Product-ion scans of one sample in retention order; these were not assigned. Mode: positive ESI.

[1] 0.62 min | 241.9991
TOP (> 60 %): 153.0092 / 162.9940 / 190.9881 | HIGH (25–60 %): 191.9876 / 210.9883 / 218.9832 | MID (5–25 %): 144.9830 / 154.0096 / 154.9664 / 155.0072 / 163.9958 / 164.9901 / 166.9977 / 172.9768 / 174.9660 / 181.0034 / 182.9607 / 182.9920 / 192.9831 / 202.9719 / 219.9850 / 220.9782

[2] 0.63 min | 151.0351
TOP (> 60 %): 146.0289 | MID (5–25 %): 147.0314 / 148.0277

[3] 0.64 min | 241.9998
TOP (> 60 %): 153.0092 / 162.9942 / 190.9886 | HIGH (25–60 %): 210.9879 / 218.9833 | MID (5–25 %): 150.9775 / 154.0111 / 154.9655 / 155.0086 / 163.9945 / 164.9919 / 166.9981 / 172.9774 / 174.9659 / 178.9739 / 181.0037 / 182.9928 / 191.9890 / 192.9817 / 200.9732 / 219.9833 / 220.9813

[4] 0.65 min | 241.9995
TOP (> 60 %): 162.9942 / 190.9883 | HIGH (25–60 %): 153.0092 / 218.9832 | MID (5–25 %): 154.0102 / 154.9664 / 155.0075 / 163.9947 / 164.9923 / 166.9991 / 172.9782 / 174.9659 / 181.0044 / 182.9624 / 182.9987 / 191.9908 / 192.9816 / 200.9725 / 210.9877 | LOW (≤ 5 %): 144.9821 / 178.9711 / 209.0012

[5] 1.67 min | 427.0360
TOP (> 60 %): 269.1130 | HIGH (25–60 %): 271.1300 / 427.0367 | MID (5–25 %): 166.0517 / 168.0642 / 184.0948 / 194.0816 / 197.0549 / 210.0769 / 212.0557 / 213.0849 / 215.0692 / 223.1093 / 241.1176 / 244.0796 / 256.1018 / 257.0770 / 269.0800 / 270.1178 / 272.1316 / 283.1326 / 299.1236

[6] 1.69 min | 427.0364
TOP (> 60 %): 269.1128 | HIGH (25–60 %): 271.1293 / 427.0362 | MID (5–25 %): 152.0715 / 169.1004 / 197.0560 / 212.0564 / 213.0863 / 223.0697 / 223.1063 / 239.1029 / 244.0819 / 253.1185 / 254.0893 / 270.1152 / 272.1316 / 283.1295 / 285.1093 / 299.1245 / 300.1268 | LOW (≤ 5 %): 178.0864 / 256.0978

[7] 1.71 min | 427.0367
TOP (> 60 %): 269.1129 | HIGH (25–60 %): 271.1287 / 427.0385 | MID (5–25 %): 154.0864 / 159.0799 / 166.0511 / 168.0643 / 194.1266 / 209.0931 / 211.0730 / 213.0893 / 215.1050 / 237.0919 / 244.0801 / 251.1049 / 253.0867 / 254.1162 / 255.0999 / 285.1059 / 299.1236 / 319.0790 / 345.1027

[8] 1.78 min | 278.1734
TOP (> 60 %): 278.1754 | MID (5–25 %): 146.0608 / 148.1108 / 158.0983 / 161.1080 / 162.0914 / 172.1143 / 173.1063 / 175.1199 / 177.0796 / 178.0827 / 187.1214 / 190.0856 / 191.0875 / 202.0846 / 204.1009 / 218.1170 / 218.1551 / 231.1130 / 232.0981 / 232.1325 / 276.1595

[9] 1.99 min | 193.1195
TOP (> 60 %): 150.0771 | HIGH (25–60 %): 149.0684 / 178.0945 | MID (5–25 %): 151.0797 / 161.0699 / 163.0750 / 177.0870 / 181.0586 / 193.1201 | LOW (≤ 5 %): 147.0525 / 148.0593 / 148.0745 / 148.1118 / 158.0968 / 160.0765 / 162.0682 / 162.0911 / 164.0957 / 176.1051

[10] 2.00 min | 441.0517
TOP (> 60 %): 283.1297 / 285.1446 | HIGH (25–60 %): 441.0520 | MID (5–25 %): 166.0494 / 196.0969 / 213.0883 / 223.1057 / 226.0948 / 237.1236 / 239.1033 / 240.0865 / 241.0834 / 241.1183 / 253.1178 / 258.0970 / 267.1363 / 271.0936 / 284.1316 / 286.1467 / 297.1451 / 299.1243 / 313.1383

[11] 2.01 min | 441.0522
TOP (> 60 %): 283.1285 | HIGH (25–60 %): 285.1440 / 441.0514 | MID (5–25 %): 195.0752 / 223.1083 / 226.0710 / 227.1055 / 237.0860 / 241.0851 / 243.1009 / 251.1052 / 253.1183 / 257.1146 / 258.0975 / 271.0933 / 284.1322 / 286.1465 / 297.1448 / 299.1239 / 313.1397 | LOW (≤ 5 %): 168.0671 / 267.1351

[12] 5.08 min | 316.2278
TOP (> 60 %): 214.1588 / 229.1826 / 302.0424 / 316.2277 | MID (5–25 %): 168.0060 / 186.0163 / 215.1629 / 230.1857 / 303.0452 | LOW (≤ 5 %): 201.1512 / 228.1754 / 256.2061

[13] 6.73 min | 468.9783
TOP (> 60 %): 468.9775 | HIGH (25–60 %): 174.0671 | MID (5–25 %): 169.0139 / 175.0737 / 324.0638 | LOW (≤ 5 %): 147.1165 / 168.0062 / 177.0929 / 186.0209 / 189.0895 / 189.1257 / 199.1090 / 217.0861 / 217.1216 / 227.1049 / 243.1089 / 255.1349 / 275.1293 / 299.1297 / 300.1718 / 325.0723 / 361.1652

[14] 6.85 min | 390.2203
TOP (> 60 %): 390.2195 | MID (5–25 %): 145.1049 / 157.0690 / 157.1005 / 159.1141 / 164.1060 / 175.1094 / 181.0875 / 207.0996 / 208.1315 / 211.1483 / 213.1645 / 354.2415 | LOW (≤ 5 %): 159.0792 / 177.0900 / 195.1176 / 199.1490 / 209.1301 / 225.1625 / 227.1419 / 231.1008 / 239.1439

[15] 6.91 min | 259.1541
TOP (> 60 %): 149.0953 / 167.1071 | MID (5–25 %): 145.1005 / 150.0988 / 159.0819 / 168.1110 / 177.0935 | LOW (≤ 5 %): 147.0802 / 155.0861 / 185.0613 / 195.0988 / 199.0737

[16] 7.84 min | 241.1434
TOP (> 60 %): 152.0618 / 153.0692 / 209.0591 | MID (5–25 %): 154.0715 / 210.0633 | LOW (≤ 5 %): 145.0640 / 145.1035 / 211.0641

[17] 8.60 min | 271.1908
TOP (> 60 %): 158.1899 | MID (5–25 %): 156.1758 / 159.1939 | LOW (≤ 5 %): 159.1190 / 175.1475

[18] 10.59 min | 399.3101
TOP (> 60 %): 399.3080 | MID (5–25 %): 147.1172 / 149.1307 / 159.1165 / 173.0973 / 180.1460 / 204.1461 / 357.2423

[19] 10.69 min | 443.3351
TOP (> 60 %): 443.3330 | MID (5–25 %): 149.0949 / 153.1288 / 163.1458 / 169.1237 / 221.1891 / 241.0835 / 275.2365 / 321.2421 / 441.3183 | LOW (≤ 5 %): 153.1615 / 155.1084 / 175.0942 / 293.2507 / 303.2268

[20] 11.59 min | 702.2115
TOP (> 60 %): 355.0694 | HIGH (25–60 %): 223.0623 / 299.0606 / 359.0281 / 371.1002 / 429.0885 | MID (5–25 %): 167.0546 / 281.0501 / 285.0110 / 286.0111 / 297.0810 / 298.0809 / 300.0626 / 341.0167 / 356.0710 / 357.0686 / 360.0270 / 372.1000 / 373.0801 / 430.0882 / 445.1232 | LOW (≤ 5 %): 267.0026

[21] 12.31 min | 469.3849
TOP (> 60 %): 469.3862 | HIGH (25–60 %): 162.9973 | LOW (≤ 5 %): 151.9697 / 230.9826 / 235.0202 / 385.1789

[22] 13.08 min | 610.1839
TOP (> 60 %): 355.0693 | HIGH (25–60 %): 239.0943 / 285.0096 / 299.0611 / 356.0712 | MID (5–25 %): 149.0441 / 162.9981 / 167.0554 / 221.0838 / 240.0964 / 241.0973 / 266.9971 / 281.0509 / 286.0107 / 300.0605 / 303.0078 / 357.0662 / 357.1531 / 373.0826 / 400.9829 / 415.0332 / 418.9956

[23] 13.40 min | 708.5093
TOP (> 60 %): 607.3914 / 663.4531 | HIGH (25–60 %): 551.3270 / 608.3940 | MID (5–25 %): 495.2666 / 496.2661 / 552.3307 / 609.3981 / 664.4586 / 665.4647

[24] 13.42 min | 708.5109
TOP (> 60 %): 551.3268 / 607.3913 / 663.4514 | HIGH (25–60 %): 495.2650 / 608.3928 / 664.4547 | MID (5–25 %): 439.1990 / 496.2659 / 552.3279 / 665.4608 | LOW (≤ 5 %): 609.3942

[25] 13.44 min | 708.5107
TOP (> 60 %): 551.3283 / 607.3903 / 663.4517 | HIGH (25–60 %): 608.3922 | MID (5–25 %): 495.2675 / 496.2674 / 552.3313 / 664.4559 / 665.4556 | LOW (≤ 5 %): 609.3928 / 708.5074

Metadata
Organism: Synechococcus sp.
MS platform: maXis
Preparation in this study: Seawater DOM extracted on PPL cartridges, mixed with Synechococcus extract at set ratios, dried, redissolved in 200 uL 50% methanol; C18 UHPLC, water/acetonitrile 0.1% formic acid gradient, positive mode DDA on maXis.
Sample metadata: material: seawater DOM plus 5 ug algae extract (low algae proportion); extract: PPL solid phase extract in 50% methanol; method: positive mode, MS2, maXis
Data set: DOM LCMS Interlab Ring Trial - Lab 10
Keywords: Interlab DOM LCMS ring trial
Accession: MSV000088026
